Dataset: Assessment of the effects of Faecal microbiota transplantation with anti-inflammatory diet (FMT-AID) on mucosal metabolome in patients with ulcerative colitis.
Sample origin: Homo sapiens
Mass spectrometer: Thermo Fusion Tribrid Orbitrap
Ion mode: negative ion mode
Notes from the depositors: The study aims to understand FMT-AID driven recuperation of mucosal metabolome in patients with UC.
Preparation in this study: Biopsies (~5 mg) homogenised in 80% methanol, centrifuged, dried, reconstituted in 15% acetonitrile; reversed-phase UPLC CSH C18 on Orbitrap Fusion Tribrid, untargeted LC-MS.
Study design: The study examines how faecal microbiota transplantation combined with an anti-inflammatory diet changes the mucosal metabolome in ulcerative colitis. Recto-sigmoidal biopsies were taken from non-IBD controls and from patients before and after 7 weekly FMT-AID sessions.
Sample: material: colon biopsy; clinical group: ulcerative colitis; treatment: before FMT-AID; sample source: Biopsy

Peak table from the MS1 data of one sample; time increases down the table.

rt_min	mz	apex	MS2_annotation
7.80	173.0818	2.3e5	Suberic acid, C8H14O4 [M-H]-
7.83	449.2043	4.1e5	C21H29N4O7-
7.83	202.1085	3.7e5	C9H16NO4-
7.86	91.0035	5.4e6
7.86	333.0994	9.4e5
7.86	663.3362	2.2e5
7.89	116.9283	9.5e5
7.89	443.2876	2.9e5	C21H39N4O6-
7.95	89.0242	1.1e6	C3H5O3-
8.01	171.0662	4.5e5	C8H11O4-
8.01	236.0929	2.2e5
8.01	515.2836	1.5e5	C22H39N6O8-
8.04	112.9854	9.6e5
8.07	151.0399	3.1e5
8.10	91.0035	5.3e6
8.10	89.0243	1.1e6
8.16	91.0035	5.6e6
8.16	112.9855	9.7e5
8.16	116.9284	9.3e5
8.19	211.0547	2.7e5	C9H11N2O2S-
8.25	569.3671	4.6e5	C27H49N6O7-
8.31	193.0506	4.8e6
8.31	261.0382	4.9e5
8.40	352.0575	2.0e6	4'-O-Demethyl pantoprazole sulfide, C15H13F2N3O3S [M-H]-
8.40	187.0976	8.7e5	Azelaic acid, C9H16O4 [M-H]-
8.40	466.1455	1.4e5
8.43	137.0243	1.7e5	C7H5O3-
8.46	382.0680	3.7e5	Pantoprazole, C16H15F2N3O4S [M-H]-
8.46	359.1250	2.2e5	C18H19N2O6-
8.49	116.9284	9.6e5
8.52	89.0242	9.4e5
8.52	320.0853	3.6e5
8.52	243.1239	1.3e5
8.54	115.9205	7.3e5
8.54	398.0629	4.8e5	C16H14F2N3O5S-
8.60	232.0594	1.6e5
8.60	214.1449	1.4e5
8.63	91.0035	5.4e6
8.63	112.9855	1.1e6
8.63	234.1136	1.5e5	C13H16NO3-
8.66	91.0035	5.3e6
8.66	115.9205	8.3e5
8.66	277.1083	1.4e5	C15H17O5-
8.72	116.9283	9.8e5
8.72	100.9334	7.7e5
8.75	454.2214	1.4e5	C19H37NO9P-
8.75	515.1925	1.3e5
8.81	91.0035	5.2e6
8.81	201.1132	1.8e5
8.84	230.9970	1.7e5	C8H7O6S-
8.87	130.9440	9.0e5
8.87	100.9334	8.0e5
8.90	112.9855	1.3e6
8.93	89.0243	7.6e5
8.93	242.9436	2.4e5
8.96	299.0311	1.8e6
8.96	115.9206	8.5e5
8.96	470.2219	1.8e5	C23H36NO7S-
8.96	228.1606	1.7e5	C12H22NO3-
9.02	112.9855	1.2e6
9.02	248.1293	1.5e5
9.08	480.1612	1.5e6
9.11	179.0713	6.5e5	Propylparaben, C10H12O3 [M-H]-
9.11	251.0926	1.6e5	C13H15O5-
9.14	248.9606	1.4e5
9.17	91.0035	4.8e6
9.17	221.0820	1.7e5
9.17	215.1289	1.6e5
9.23	91.0035	5.0e6
9.26	242.1763	3.5e6	C13H24NO3-
9.26	313.1195	3.7e5	C17H17N2O4-
9.26	251.1290	2.9e5	C14H19O4-
9.26	310.1638	2.2e5
9.29	349.2022	1.6e6
9.29	193.0870	9.2e5
9.29	390.2499	4.7e5
9.29	369.2284	3.8e5	TXB2, C20H34O6 [M-H]-
9.29	249.1133	1.7e5
9.29	413.2546	1.6e5
9.29	531.2238	1.3e5	C28H35O10-
9.32	251.0926	2.6e5
9.32	207.1027	2.2e5
9.32	253.1446	1.5e5	C14H21O4-
9.35	329.2335	1.8e5
9.37	351.2179	8.9e6
9.37	660.1678	1.6e6
9.37	414.2134	9.5e5
9.37	387.1946	6.8e5
9.37	451.1430	5.1e5
9.37	419.2052	4.6e5
9.37	333.2073	4.2e5
9.37	646.1886	3.1e5
9.37	315.1967	1.8e5	C20H27O3-
9.37	483.1692	1.5e5
9.40	453.2859	2.3e5
9.40	407.2803	1.3e5
9.43	353.2334	8.5e5
9.43	513.2455	1.4e5
9.49	420.2505	1.9e7	C22H34N3O5-
9.49	374.2451	2.4e6	C21H32N3O3-
